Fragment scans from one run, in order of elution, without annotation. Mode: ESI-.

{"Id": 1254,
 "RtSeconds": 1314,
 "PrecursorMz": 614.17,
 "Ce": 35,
 "mz": [540.66, 558.73, 567.94, 568.71, 569.72, 570.72, 576.21, 577.79, 591.21, 595.91, 596.90],
 "int": [100, 10, 11, 45, 10, 21, 54, 12, 41, 57, 19]}

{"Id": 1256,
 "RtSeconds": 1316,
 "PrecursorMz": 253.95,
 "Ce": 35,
 "mz": [119.79, 164.78, 182.88, 207.03, 208.07, 210.06, 216.10, 217.95, 235.83],
 "int": [4, 4, 3, 33, 100, 9, 4, 53, 66]}

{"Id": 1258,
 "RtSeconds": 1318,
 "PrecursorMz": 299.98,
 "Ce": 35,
 "mz": [207.17, 208.13, 211.92, 231.71, 236.96, 253.05, 254.11, 256.05, 262.09, 264.00, 281.20, 281.92, 284.01, 284.96, 299.93],
 "int": [2, 3, 4, 2, 1, 6, 100, 10, 3, 2, 3, 8, 3, 1, 6]}

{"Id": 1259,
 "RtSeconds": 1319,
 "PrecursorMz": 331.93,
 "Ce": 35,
 "mz": [193.08, 215.75, 217.93, 231.74, 239.96, 249.18, 257.70, 285.84, 288.07, 303.28, 310.29, 314.02, 315.01],
 "int": [2, 1, 1, 3, 6, 1, 2, 100, 2, 3, 2, 2, 2]}

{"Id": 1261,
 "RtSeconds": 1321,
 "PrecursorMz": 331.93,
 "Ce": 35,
 "mz": [239.91, 285.98, 288.00, 288.90, 314.03, 332.00],
 "int": [23, 100, 3, 6, 8, 2]}

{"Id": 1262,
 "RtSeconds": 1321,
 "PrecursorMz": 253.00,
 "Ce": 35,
 "mz": [206.96, 209.04],
 "int": [100, 3]}

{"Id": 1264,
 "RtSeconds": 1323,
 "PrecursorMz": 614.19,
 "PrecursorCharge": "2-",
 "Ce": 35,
 "mz": [483.89, 507.61, 521.91, 523.77, 540.88, 545.68, 551.78, 567.64, 591.76, 605.89, 616.69, 1005.43],
 "int": [34, 62, 50, 56, 96, 76, 51, 27, 36, 100, 29, 48]}

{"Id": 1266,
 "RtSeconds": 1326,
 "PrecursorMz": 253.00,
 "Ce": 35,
 "mz": [207.09, 209.03, 225.00],
 "int": [100, 4, 1]}

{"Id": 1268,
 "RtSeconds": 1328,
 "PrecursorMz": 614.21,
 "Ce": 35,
 "mz": [468.18, 480.04, 523.92, 526.10, 527.08, 545.88, 547.01, 567.68, 569.84, 578.83, 596.31],
 "int": [14, 14, 99, 12, 33, 100, 56, 18, 12, 41, 13]}

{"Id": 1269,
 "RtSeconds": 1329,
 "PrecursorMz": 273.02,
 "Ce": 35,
 "mz": [180.89, 226.98, 228.92, 237.14, 255.06, 258.07],
 "int": [4, 100, 2, 1, 7, 4]}

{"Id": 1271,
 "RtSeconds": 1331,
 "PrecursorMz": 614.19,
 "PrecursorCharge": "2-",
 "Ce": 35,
 "mz": [523.82, 568.11, 591.24, 599.58, 615.95, 631.66],
 "int": [14, 23, 90, 100, 16, 88]}

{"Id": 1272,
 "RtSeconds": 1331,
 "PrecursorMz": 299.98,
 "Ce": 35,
 "mz": [188.93, 211.98, 228.05, 237.05, 240.94, 253.13, 254.11, 256.14, 258.79, 261.82, 263.83, 282.07],
 "int": [1, 9, 1, 3, 4, 27, 100, 8, 2, 4, 2, 8]}

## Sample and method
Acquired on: LTQ-FT (Thermo Fisher Scientific)
Sample: blank or medium control
Title: LC-MS analysis of parsley
Accession: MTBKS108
